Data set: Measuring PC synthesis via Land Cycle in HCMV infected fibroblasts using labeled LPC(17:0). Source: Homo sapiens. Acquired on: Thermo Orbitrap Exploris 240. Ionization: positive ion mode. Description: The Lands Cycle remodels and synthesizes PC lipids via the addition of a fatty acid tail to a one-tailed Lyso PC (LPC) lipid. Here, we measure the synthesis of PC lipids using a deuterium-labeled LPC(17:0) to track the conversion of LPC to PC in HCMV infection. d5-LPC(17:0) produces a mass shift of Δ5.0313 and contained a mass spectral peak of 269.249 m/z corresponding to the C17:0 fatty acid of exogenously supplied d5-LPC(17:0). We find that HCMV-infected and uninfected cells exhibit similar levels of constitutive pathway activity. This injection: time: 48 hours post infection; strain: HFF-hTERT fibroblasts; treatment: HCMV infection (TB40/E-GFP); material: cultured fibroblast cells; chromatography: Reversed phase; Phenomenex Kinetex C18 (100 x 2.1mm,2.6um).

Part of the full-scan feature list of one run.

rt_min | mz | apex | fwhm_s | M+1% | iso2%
6.55 | 662.5124 | 1.3e5 | 10 | - | -
6.55 | 460.3056 | 1.3e5 | 11 | - | -
6.55 | 950.6692 | 1.1e5 | 6 | - | -
6.55 | 769.6110 | 9.8e4 | 6 | - | -
6.55 | 753.5253 | 9.6e4 | 8 | - | -
6.55 | 479.3195 | 9.5e4 | 21 | - | -
6.55 | 767.5950 | 9.2e4 | 9 | - | -
6.55 | 616.4624 | 8.5e4 | 6 | - | -
6.55 | 521.3664 | 8.3e4 | 8 | - | -
6.55 | 814.5936 | 8.2e4 | 11 | - | -
6.55 | 922.7907 | 8.1e4 | 4 | - | -
6.56 | 917.5127 | 4.9e5 | 6 | 57 | -
6.56 | 895.6064 | 3.8e5 | 6 | 63 | -
6.56 | 445.3675 | 2.5e5 | 6 | - | -
6.56 | 974.6689 | 2.5e5 | 6 | 69 | -
6.56 | 911.4991 | 1.7e5 | 4 | 76 | -
6.56 | 925.2705 | 1.6e5 | 3 | 71 | -
6.56 | 618.5503 | 1.5e5 | 4 | - | -
6.56 | 590.5983 | 1.5e5 | 4 | - | -
6.56 | 431.3520 | 1.3e5 | 3 | - | -
6.56 | 464.2641 | 1.1e5 | 14 | - | -
6.56 | 985.4993 | 9.6e4 | 5 | - | -
6.56 | 979.4826 | 9.5e4 | 3 | - | -
6.57 | 900.5620 | 2.2e5 | 6 | 66 | -
6.57 | 758.5407 | 2.1e5 | 10 | - | -
6.57 | 480.4046 | 1.4e5 | 4 | - | -
6.57 | 924.2695 | 1.3e5 | 4 | - | -
6.57 | 490.4614 | 8.3e4 | 4 | - | -
6.58 | 780.5746 | 5.2e5 | 6 | 61 | -
6.58 | 463.3781 | 3.7e5 | 6 | 48 | -
6.58 | 722.5568 | 2.2e5 | 11 | - | -
6.58 | 765.5825 | 1.5e5 | 13 | - | -
6.59 | 1060.6751 | 1.1e6 | 5 | 67 | 21
6.59 | 785.5305 | 6.0e5 | 6 | 55 | 16
6.59 | 915.7244 | 3.5e5 | 5 | 58 | -
6.59 | 1277.7704 | 3.0e5 | 4 | 71 | 35
6.59 | 1255.7894 | 2.6e5 | 4 | 71 | -
6.59 | 741.5518 | 2.4e5 | 7 | - | -
6.59 | 807.5113 | 1.9e5 | 3 | - | -
6.59 | 1197.7815 | 1.6e5 | 3 | - | -
6.59 | 761.5150 | 1.1e5 | 13 | - | -
6.59 | 864.6683 | 9.8e4 | 4 | - | -
6.59 | 843.5941 | 9.0e4 | 9 | - | -
6.60 | 711.5384 | 4.9e5 | 6 | 29 | -
6.60 | 763.5465 | 4.6e5 | 4 | 46 | -
6.60 | 327.2896 | 1.8e5 | 6 | - | -
6.60 | 830.5904 | 1.5e5 | 6 | 51 | -
6.60 | 745.5371 | 1.3e5 | 4 | - | -
6.60 | 817.6117 | 1.2e5 | 16 | - | -
6.60 | 1219.7646 | 1.1e5 | 3 | - | -
6.60 | 650.5119 | 9.3e4 | 9 | - | -
6.60 | 520.4208 | 8.3e4 | 4 | - | -
6.61 | 802.5952 | 5.8e5 | 14 | - | -
6.61 | 818.5900 | 4.9e5 | 7 | 47 | 17
6.61 | 536.5038 | 2.1e5 | 6 | - | -
6.61 | 859.6054 | 2.0e5 | 4 | 35 | -
6.61 | 938.6690 | 1.9e5 | 4 | 61 | -
6.61 | 786.5999 | 1.3e5 | 13 | - | -
6.61 | 875.4995 | 1.2e5 | 4 | - | -
6.61 | 845.5287 | 9.6e4 | 6 | - | -
6.61 | 554.5143 | 8.4e4 | 3 | - | -
6.62 | 601.5191 | 1.1e6 | 4 | 46 | 11
6.62 | 861.5486 | 9.5e5 | 4 | 42 | -
6.62 | 726.5046 | 8.5e5 | 11 | 47 | -
6.62 | 905.5127 | 3.2e5 | 4 | 62 | -
6.62 | 760.5128 | 1.9e5 | 12 | - | -
6.62 | 962.6692 | 1.7e5 | 4 | 68 | -
6.62 | 738.5048 | 1.3e5 | 13 | - | -
6.62 | 738.6237 | 8.6e4 | 3 | - | -
6.63 | 548.5036 | 7.1e5 | 4 | 31 | -
6.63 | 401.2793 | 3.8e5 | 7 | 28 | 29
6.63 | 881.5132 | 3.5e5 | 6 | 63 | -
6.63 | 823.5454 | 2.8e5 | 8 | 76 | -
6.63 | 469.3651 | 2.6e5 | 4 | 41 | -
6.63 | 794.4923 | 1.6e5 | 8 | - | -
6.63 | 824.5798 | 1.4e5 | 14 | - | -
6.63 | 534.4881 | 1.3e5 | 4 | - | -
6.63 | 365.3050 | 1.1e5 | 4 | - | -
6.63 | 698.6294 | 8.4e4 | 4 | - | -
6.63 | 792.4767 | 8.3e4 | 3 | - | -
6.64 | 916.5908 | 8.4e5 | 5 | 52 | 19
6.64 | 921.5464 | 3.8e5 | 6 | 85 | -
6.64 | 899.5634 | 1.5e5 | 6 | - | -
6.64 | 736.4918 | 1.5e5 | 6 | - | -
6.65 | 480.4177 | 4.1e5 | 5 | 34 | 37
6.65 | 378.3135 | 3.7e5 | 5 | 30 | 30
6.65 | 396.3238 | 2.1e5 | 4 | - | -
6.65 | 517.4464 | 8.7e4 | 8 | - | -
6.66 | 639.5347 | 2.0e5 | 5 | 54 | -
6.66 | 1231.7640 | 1.9e5 | 3 | 63 | -
6.66 | 650.5351 | 1.4e5 | 3 | 52 | -
6.66 | 943.5286 | 1.2e5 | 3 | - | -
6.66 | 782.4956 | 1.1e5 | 11 | - | -
6.66 | 771.4973 | 1.1e5 | 4 | - | -
6.67 | 778.5376 | 5.9e5 | 11 | 43 | -
6.67 | 738.5487 | 3.6e5 | 6 | 46 | -
6.67 | 1209.7818 | 3.0e5 | 4 | 87 | -
6.67 | 826.5956 | 1.7e5 | 11 | - | -
6.67 | 710.4733 | 1.4e5 | 8 | - | -
6.67 | 739.5278 | 1.2e5 | 9 | - | -
6.68 | 748.5120 | 7.0e5 | 18 | 50 | -
6.68 | 871.6978 | 4.7e5 | 4 | 46 | -
6.68 | 688.4913 | 4.3e5 | 8 | 50 | -
6.68 | 768.5750 | 1.3e5 | 4 | - | -
6.68 | 812.5487 | 1.3e5 | 4 | - | -
6.68 | 752.5797 | 1.2e5 | 3 | - | -
6.68 | 485.2726 | 1.1e5 | 8 | - | -
6.68 | 667.5618 | 9.6e4 | 2 | - | -
6.69 | 694.5289 | 8.7e5 | 9 | - | -
6.69 | 512.5035 | 3.0e5 | 7 | - | -
6.69 | 447.3467 | 2.9e5 | 11 | - | -
6.69 | 767.5413 | 1.7e5 | 6 | - | -
6.69 | 712.4909 | 1.5e5 | 4 | - | -
6.70 | 750.5637 | 4.9e5 | 11 | - | -
6.70 | 864.6402 | 4.5e5 | 4 | - | -
6.70 | 806.5907 | 4.2e5 | 6 | - | -
6.70 | 209.0115 | 2.0e5 | 4 | - | -
6.70 | 715.5077 | 1.6e5 | 5 | - | -
6.70 | 677.5324 | 1.3e5 | 4 | - | -
6.71 | 371.0648 | 1.1e6 | 4 | - | -
6.71 | 489.1461 | 1.1e6 | 4 | 27 | 27
6.71 | 225.0429 | 9.4e5 | 4 | - | -
6.71 | 343.0145 | 9.1e5 | 5 | 25 | -
6.71 | 342.9972 | 8.4e5 | 5 | - | -
6.71 | 433.0824 | 8.1e5 | 4 | 36 | -
6.71 | 324.9863 | 6.4e5 | 4 | - | -
6.71 | 449.1138 | 5.1e5 | 5 | - | -
6.71 | 461.1148 | 4.8e5 | 4 | - | -
6.71 | 357.0492 | 3.7e5 | 4 | - | -
6.71 | 886.6233 | 3.5e5 | 5 | - | -
6.71 | 354.3729 | 3.2e5 | 3 | - | -
6.71 | 447.0992 | 3.2e5 | 5 | - | -
6.71 | 811.5467 | 2.9e5 | 5 | - | -
6.71 | 427.2948 | 2.7e5 | 6 | - | -
6.71 | 737.5545 | 2.5e5 | 4 | - | -
6.71 | 399.0594 | 2.2e5 | 3 | - | -
6.71 | 565.5190 | 2.1e5 | 4 | - | -
6.71 | 239.0586 | 1.9e5 | 3 | - | -
6.71 | 448.0996 | 1.7e5 | 3 | - | -
6.71 | 226.0424 | 1.1e5 | 4 | - | -
6.72 | 1235.7984 | 7.0e5 | 5 | 71 | -
6.72 | 907.5287 | 4.9e5 | 7 | 68 | -
6.72 | 227.0221 | 4.2e5 | 4 | - | -
6.72 | 770.4946 | 3.8e5 | 9 | - | -
6.72 | 355.0701 | 3.7e5 | 4 | - | -
6.72 | 753.5219 | 3.7e5 | 9 | - | -
6.72 | 1257.7836 | 3.6e5 | 3 | - | -
6.72 | 478.3162 | 3.5e5 | 31 | - | -
6.72 | 964.6841 | 3.1e5 | 6 | - | -
6.72 | 241.0379 | 2.7e5 | 4 | - | -
6.72 | 753.5461 | 2.4e5 | 9 | - | -
6.72 | 299.0617 | 2.4e5 | 6 | - | -
6.72 | 344.9763 | 2.3e5 | 4 | - | -
6.72 | 413.0576 | 2.0e5 | 2 | - | -
6.72 | 625.2364 | 1.9e5 | 6 | - | -
6.72 | 363.0218 | 1.7e5 | 3 | - | -
6.72 | 796.5114 | 1.7e5 | 6 | - | -
6.72 | 326.9654 | 1.6e5 | 4 | - | -
6.73 | 671.6017 | 1.7e5 | 8 | - | -
6.74 | 553.3895 | 1.0e6 | 3 | 22 | -
6.74 | 928.5907 | 8.9e5 | 4 | 53 | -
6.74 | 618.5125 | 6.5e5 | 3 | - | -
6.74 | 506.4333 | 5.0e5 | 3 | - | -
6.74 | 619.5159 | 4.4e5 | 3 | - | -
6.74 | 766.5613 | 4.3e5 | 3 | - | -
6.74 | 762.5043 | 4.1e5 | 5 | - | -
6.74 | 676.5275 | 3.2e5 | 13 | - | -
6.74 | 933.5442 | 3.2e5 | 6 | - | -
6.74 | 751.5676 | 2.7e5 | 6 | - | -
6.74 | 722.5656 | 2.4e5 | 4 | - | -
6.74 | 833.2416 | 2.4e5 | 6 | - | -
6.74 | 1057.7359 | 2.0e5 | 4 | - | -
6.74 | 562.4104 | 1.8e5 | 4 | - | -
6.74 | 377.2155 | 1.8e5 | 6 | - | -
6.74 | 795.5512 | 1.6e5 | 9 | - | -
6.74 | 568.3629 | 1.6e5 | 9 | - | -
6.75 | 721.5844 | 6.8e5 | 6 | 56 | -
6.75 | 676.4913 | 6.2e5 | 8 | - | -
6.75 | 721.4605 | 6.2e5 | 3 | - | -
6.75 | 774.5281 | 6.1e5 | 14 | - | -
6.75 | 931.5286 | 5.3e5 | 6 | - | -
6.75 | 404.3291 | 4.4e5 | 7 | - | -
6.75 | 988.6852 | 3.9e5 | 6 | - | -
6.75 | 441.2248 | 3.0e5 | 92 | - | -
6.75 | 750.5076 | 2.8e5 | 13 | - | -
6.75 | 605.5410 | 2.6e5 | 7 | - | -
6.75 | 590.4809 | 2.4e5 | 4 | - | -
6.77 | 876.6399 | 8.7e5 | 4 | 56 | 28
6.77 | 422.3394 | 4.2e5 | 6 | - | -
6.77 | 760.5834 | 2.9e5 | 10 | - | -
6.77 | 901.5154 | 1.9e5 | 8 | - | -
6.78 | 794.5495 | 3.9e5 | 9 | - | -
6.78 | 534.4879 | 2.9e5 | 4 | - | -
6.78 | 404.2068 | 2.0e5 | 45 | - | -
6.79 | 898.6235 | 4.5e5 | 7 | 58 | -
6.80 | 1052.7097 | 1.1e6 | 4 | 39 | -
6.80 | 664.5272 | 6.2e5 | 9 | - | -
6.80 | 726.0587 | 4.7e5 | 6 | - | -
6.80 | 1406.1444 | 3.7e5 | 3 | - | -
6.80 | 743.5860 | 3.2e5 | 8 | - | -
